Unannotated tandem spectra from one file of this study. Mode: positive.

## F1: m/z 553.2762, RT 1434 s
70.0645	10
254.1592	8
507.7426	13
508.2456	21
516.7562	13
525.7748	8
531.7614	9
534.7798	52
535.2812	36
535.7811	13
537.7635	100
538.2677	72
538.7652	28
542.7728	7
543.7666	9
544.2649	20
544.7571	13
553.2712	68

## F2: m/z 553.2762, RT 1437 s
254.1590	12
507.7494	25
508.2435	19
516.7513	12
525.7759	12
529.2550	18
529.7487	18
531.7556	13
532.2613	12
534.7800	68
535.2809	47
535.7812	16
537.7642	100
538.2664	95
538.7657	14
544.2634	18
544.7574	19
553.2707	96

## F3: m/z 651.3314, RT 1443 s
56.0512	25
105.0663	24
116.0714	88
173.0914	100
259.0739	29
260.1242	36
277.0807	39
513.2866	29
513.8006	43
521.7612	30
530.7899	50
552.7864	19
556.2635	19
571.1742	26
585.2932	22
593.7912	59
642.3139	26
651.3274	40

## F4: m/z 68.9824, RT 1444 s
41.0395	100
41.0711	6
42.0348	90
54.0336	20

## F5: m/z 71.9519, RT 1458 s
41.0381	6
42.0348	47
43.0407	6
44.0501	53
53.0395	19
55.0560	21
55.9358	17
55.9568	14
56.0496	34
57.0577	100
71.9523	82

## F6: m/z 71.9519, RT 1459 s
42.0347	66
43.0541	11
44.0132	9
44.0505	67
53.0394	23
55.0547	25
55.9351	33
56.0502	65
57.0582	82
71.9516	100

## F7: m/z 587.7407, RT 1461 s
156.0416	7
346.1266	11
350.0648	8
510.1953	7
528.7075	7
542.7120	9
543.2213	11
548.7108	7
549.2125	9
554.7222	11
557.7181	26
558.2247	16
561.2487	8
563.7321	12
572.7258	35
573.2325	17
578.7438	8
587.7382	100

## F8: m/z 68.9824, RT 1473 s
41.0388	100
41.1513	13
42.0342	45
52.9377	34
65.9629	13

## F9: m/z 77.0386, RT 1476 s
46.9878	100
47.0150	5
50.0154	12
51.0222	19

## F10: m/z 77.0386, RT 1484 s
50.0143	100
50.0378	5

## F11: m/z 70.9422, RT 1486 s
44.0573	31
44.9799	20
53.9369	39
56.0485	49
70.9424	100

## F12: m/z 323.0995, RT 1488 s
122.0697	40
124.0737	29
136.0714	31
154.9676	33
159.0930	29
164.0702	57
175.0721	35
175.1186	100
185.0505	39
190.9874	28
195.0494	50
203.0345	61
209.1181	33
277.0757	32
278.1722	28
279.1035	28
296.0869	40
323.1003	36

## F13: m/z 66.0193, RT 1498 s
50.0148	100

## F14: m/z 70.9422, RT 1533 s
40.9697	77
43.0194	31
43.0548	41
44.0570	51
53.9391	100
55.0303	63
55.9337	15
56.0454	54
56.0690	7
70.9425	56

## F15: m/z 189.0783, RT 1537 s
40.9694	5
55.0186	14
56.9644	10
117.0006	22
130.0643	100
145.0323	18

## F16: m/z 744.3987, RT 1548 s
155.0807	4
187.1421	4
215.1374	8
287.1333	100
288.1370	57
344.1787	11
345.1851	6
400.2163	6
457.2637	8
458.2657	12
744.3942	40

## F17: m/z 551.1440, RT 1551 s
110.0710	21
233.0459	100
277.0359	67
278.0403	5
279.0802	6
471.1278	17
515.1203	30

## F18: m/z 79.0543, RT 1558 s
51.0242	88
51.1442	11
53.0377	7
64.6915	6
77.0392	100
77.1768	5

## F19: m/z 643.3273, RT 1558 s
104.1043	4
143.0458	7
175.1200	5
222.1151	5
459.2405	4
484.2765	8
488.5866	8
510.2656	5
510.7895	5
520.3136	7
521.2696	7
550.2631	7
565.2804	7
607.5286	5
634.3120	11
634.8199	19
635.2999	6
643.3234	100

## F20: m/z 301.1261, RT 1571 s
56.0467	20
92.0163	26
102.0887	23
109.8745	21
112.0999	26
120.0788	40
121.0220	22
135.0653	23
161.0711	24
164.8709	47
165.8704	21
187.9732	31
195.0987	21
208.8726	19
219.1091	23
240.0846	29
255.1111	100
283.1130	36

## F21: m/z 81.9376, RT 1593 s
42.0423	24
53.0388	74
54.0437	63
67.0418	100

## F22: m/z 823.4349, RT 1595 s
130.0844	7
285.1338	3
342.0999	3
433.1972	7
471.1985	4
538.3007	7
579.2713	4
635.2646	3
691.3055	6
704.8073	4
747.0855	13
756.5869	4
777.7128	6
783.2576	10
801.3745	3
805.4141	3
815.8007	4
823.4282	100

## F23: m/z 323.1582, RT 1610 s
72.0824	14
123.0789	42
124.1133	16
134.9856	12
137.0442	19
138.0521	46
159.0710	17
186.1818	29
220.9940	15
225.9963	15
226.1027	82
228.8242	25
233.1276	10
249.8953	10
250.0128	30
277.0974	13
306.1569	11
323.1541	100

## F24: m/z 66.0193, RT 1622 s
50.0168	100

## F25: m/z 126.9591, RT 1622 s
43.0295	7
45.0219	5
46.0292	7
53.9395	43
57.9350	100
66.9475	6
67.9412	7
69.9510	6
70.9398	13
73.0280	17
81.0024	12
82.0707	6
84.9612	22
85.0509	19
85.0739	7
85.9326	8
94.9434	5
111.0229	5

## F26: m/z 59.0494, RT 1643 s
41.0390	100
42.0337	19
42.2553	14
43.0191	82
43.0405	11
44.0267	7
45.0524	13

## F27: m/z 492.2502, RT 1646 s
60.0555	20
87.0443	14
128.0679	16
159.0898	17
175.1168	16
215.0697	12
225.1041	15
235.1406	18
278.0989	12
314.0792	14
317.1527	13
335.1829	16
351.1602	13
389.2112	16
396.6791	14
429.7169	20
429.9763	13
492.2492	100

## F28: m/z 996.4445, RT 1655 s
282.1218	6
314.0777	10
352.1558	6
439.1835	3
583.2253	3
666.2763	3
712.2859	3
831.3380	3
880.8325	4
883.6149	3
897.3320	12
906.4249	11
908.9241	7
919.0318	3
923.7323	5
969.9379	9
978.4178	4
996.4425	100

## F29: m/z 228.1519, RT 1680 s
55.0557	10
100.0715	5
108.0448	42
108.0664	6
110.0582	17
110.9041	15
118.9901	9
126.9893	9
143.0911	6
151.8669	14
155.9429	7
158.9784	37
167.8594	64
170.9131	16
182.1535	100

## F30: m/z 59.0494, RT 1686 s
41.0399	9
43.0180	43
43.0428	77
44.0270	100

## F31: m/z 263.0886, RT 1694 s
70.0651	100
83.0467	14
97.9321	23
103.0516	10
118.1099	12
123.0526	36
130.0463	14
145.0603	11
149.0219	13
156.9136	19
157.8750	12
160.0698	15
163.0780	17
185.1077	15
207.1007	14
217.1613	25
218.0756	18
246.1841	37

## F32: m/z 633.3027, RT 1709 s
105.0336	4
181.0854	8
206.1630	6
277.1897	15
299.0982	5
316.1368	6
367.0222	7
381.1642	5
420.2667	5
439.2501	4
453.2264	15
457.2650	26
458.2737	6
459.2379	6
511.0204	6
530.7961	10
559.2603	4
633.3005	100

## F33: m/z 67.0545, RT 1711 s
40.0180	15
41.0400	100
41.0641	7

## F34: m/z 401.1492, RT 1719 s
84.0439	6
101.1155	7
132.0982	6
178.0314	100
199.0154	7
201.1236	6
219.0194	5
231.1684	6
269.0983	8
296.0750	7
297.0740	5
313.1536	5
338.0989	7
341.1311	7
356.0947	14
357.1254	9
383.1038	29
401.1518	11

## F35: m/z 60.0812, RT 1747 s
42.0333	9
43.0189	21
44.0502	100
45.0585	34
60.0812	14

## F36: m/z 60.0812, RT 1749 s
42.0350	14
43.0188	28
44.0504	100
45.0574	16
60.0812	8

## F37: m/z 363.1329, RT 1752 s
108.0421	21
143.1056	18
159.1152	100
172.0944	19
177.0313	15
182.0641	38
183.0644	25
186.1011	16
195.1141	16
205.0688	15
226.0435	16
273.0586	33
273.0886	28
289.0497	13
300.0608	17
301.0916	66
327.0749	24
345.0796	63

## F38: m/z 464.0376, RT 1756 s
146.1168	5
162.0749	5
188.8901	7
204.0433	16
282.1172	8
295.1292	8
297.1505	11
298.1420	6
303.0240	6
309.9545	5
320.1362	100
321.1381	13
328.1090	63
329.1138	6
340.6739	6
350.0950	5
382.1819	5
384.0776	21

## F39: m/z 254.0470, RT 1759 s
42.0336	10
51.9401	4
56.9427	31
70.9578	13
96.9743	5
97.9687	100
98.9702	7
111.9672	31
111.9845	20
123.9849	6
137.0025	4
145.0510	7
155.0699	8
169.0800	7
178.0277	6
193.0169	8
232.8092	5

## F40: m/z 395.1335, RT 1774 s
72.0807	20
110.0689	5
117.0694	5
141.0172	11
145.1002	10
173.0948	10
174.0971	5
191.1051	100
192.1061	5
207.1179	4
219.0973	8
221.1145	4
233.1196	5
267.1017	4
280.1063	5
281.0747	5

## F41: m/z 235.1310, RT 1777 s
43.0187	27
70.0669	100
70.9426	66
72.9372	44
81.0712	17
96.9993	20
107.0457	63
137.9378	74
142.0665	23
143.0810	96
145.8957	86
149.0427	80
168.8687	37
178.0693	96
178.9953	35
191.0669	41
201.0402	16
235.1297	93

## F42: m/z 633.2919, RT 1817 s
166.0598	22
175.1171	13
223.1529	9
234.1227	13
251.1486	45
484.2118	10
484.7079	8
493.2123	48
493.7143	25
499.2104	28
499.7132	11
508.2174	78
508.7179	34
618.2836	26
618.7825	10
624.2833	32
624.7842	16
633.2898	100

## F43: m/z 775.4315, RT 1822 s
110.0695	4
251.1514	3
288.1985	6
355.1952	3
566.2637	4
606.3307	13
606.8286	16
607.3190	5
617.1948	4
617.3207	63
698.5106	4
717.2126	3
722.8481	3
775.4276	100

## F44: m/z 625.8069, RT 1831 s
86.0953	4
110.0703	4
166.0597	6
175.1169	5
251.1475	9
437.2306	4
595.2817	5
595.7856	6
601.3022	7
601.7839	4
607.7887	6
610.2987	22
610.7994	7
611.2977	8
616.2942	21
616.8025	15
617.2977	8
625.8043	100

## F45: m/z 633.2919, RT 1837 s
166.0595	16
175.1172	10
234.1213	19
251.1492	41
277.0734	7
437.2347	7
484.2101	10
493.2136	54
493.7124	25
499.2111	24
499.7104	25
508.2167	64
508.7198	26
618.2811	36
618.7828	12
624.2845	25
624.7876	16
633.2903	100

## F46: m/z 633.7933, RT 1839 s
166.0613	17
234.1237	19
251.1485	72
277.0743	20
484.2097	17
493.2131	60
493.7144	68
499.2128	48
499.7100	26
508.2194	95
508.7178	51
509.2201	23
618.2804	25
618.7853	31
624.2821	23
624.7850	42
625.2861	25
633.7929	100

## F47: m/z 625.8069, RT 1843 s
110.0689	7
166.0607	5
175.1185	8
234.1207	5
251.1471	11
499.2263	5
580.2769	5
595.2891	12
595.7924	10
596.2837	6
601.8020	5
610.3016	8
610.3327	5
610.7956	14
616.3046	16
616.7979	18
617.2943	11
625.8029	100

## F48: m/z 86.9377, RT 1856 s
40.9696	18
41.0398	68
42.9648	34
53.9393	25
57.0568	6
69.0712	15
69.9340	80
69.9632	5
70.9427	100
70.9938	36
78.0464	26

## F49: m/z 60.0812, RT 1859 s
42.0342	6
43.0182	30
44.0144	7
44.0501	100
45.0572	12
60.0803	7

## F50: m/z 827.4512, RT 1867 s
70.0640	7
363.0848	9
364.0515	5
383.2292	5
466.3012	13
526.2461	11
537.0531	5
538.6756	8
567.3468	6
595.3485	15
597.2950	4
643.3268	38
644.3314	4
651.2163	7
710.3651	5
711.3713	7
754.3896	5
827.4472	100

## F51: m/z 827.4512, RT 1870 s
166.0831	5
185.1282	6
282.1817	8
355.1231	9
395.2636	10
433.1911	14
509.1602	15
509.2270	8
526.2404	12
595.3215	7
643.3265	35
644.3351	7
707.0398	11
775.3546	9
811.9139	10
821.6169	13
825.2444	18
827.4463	100

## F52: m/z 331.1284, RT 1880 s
57.0679	39
98.9815	23
130.0905	36
137.0963	42
144.0439	51
152.0900	30
169.0854	40
173.0926	35
234.1188	34
236.0481	28
253.0962	45
258.8653	27
268.9410	27
269.1277	40
270.9857	27
271.1039	100
285.1252	26
331.1290	35

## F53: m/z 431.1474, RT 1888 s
68.0435	9
70.0655	8
88.0377	8
100.1102	9
110.0669	6
142.9368	100
144.0715	7
175.1225	5
205.0131	9
275.1391	6
299.0145	8
314.0911	10
316.1042	6
366.9734	7
381.2153	9
383.0870	9
400.6655	5
426.1875	6

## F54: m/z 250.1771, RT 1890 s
55.9345	61
73.0260	26
85.0275	98
88.9769	44
98.9843	100
101.0172	39
103.0947	83
111.0745	23
112.9889	83
116.0607	96
129.8799	25
134.1056	32
135.0791	89
136.0810	40
173.8647	35
190.0459	23
194.1116	23
250.1774	81

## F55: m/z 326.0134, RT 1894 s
100.9784	11
110.0730	12
139.0759	14
149.0952	12
178.9783	25
180.1005	12
185.0916	11
189.0003	27
194.9718	100
196.0971	12
204.0085	23
205.0290	97
207.0823	12
220.0026	14
232.0909	11
250.1330	11
252.0145	16
283.9693	22

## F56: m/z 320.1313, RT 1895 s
95.0598	5
111.0253	4
132.0119	15
137.0593	4
138.0894	9
170.0458	7
173.0931	4
187.1006	7
188.1013	7
198.0095	6
198.0572	5
201.1292	4
202.1219	5
214.1238	11
216.1372	25
256.1132	5
265.1354	5
320.1284	100

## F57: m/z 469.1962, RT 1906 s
111.0409	17
181.0782	17
182.0708	18
217.0933	20
222.0246	29
226.9329	20
230.0747	16
251.0828	23
281.0378	16
339.0670	16
350.1719	59
368.1865	49
379.1888	43
382.1867	16
398.1990	23
407.1961	62
425.2036	100
451.1227	19

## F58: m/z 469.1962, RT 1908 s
46.0662	27
86.0982	40
120.0785	20
168.1397	23
229.0706	68
299.1376	36
348.1206	25
350.1716	54
368.1833	76
379.1829	37
380.1883	20
382.1903	37
388.0410	36
402.0529	28
407.1889	25
422.9468	22
425.2033	100
451.1811	23

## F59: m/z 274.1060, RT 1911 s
83.0477	39
103.0407	27
106.0635	41
120.8815	29
132.0060	18
139.0377	32
144.0440	100
151.1095	20
156.8885	31
162.0938	31
165.8717	21
169.8548	31
181.0389	21
181.8655	28
200.1019	19
228.1024	74
246.1110	22
274.1042	86

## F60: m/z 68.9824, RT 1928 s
41.0390	100
42.0341	25

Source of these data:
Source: Homo sapiens
MS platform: 6545 Q-TOF LC/MS
Study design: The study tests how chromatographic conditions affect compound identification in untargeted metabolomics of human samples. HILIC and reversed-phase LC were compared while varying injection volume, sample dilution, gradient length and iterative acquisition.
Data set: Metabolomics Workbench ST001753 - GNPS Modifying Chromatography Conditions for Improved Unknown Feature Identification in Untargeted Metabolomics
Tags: GNPS
Repository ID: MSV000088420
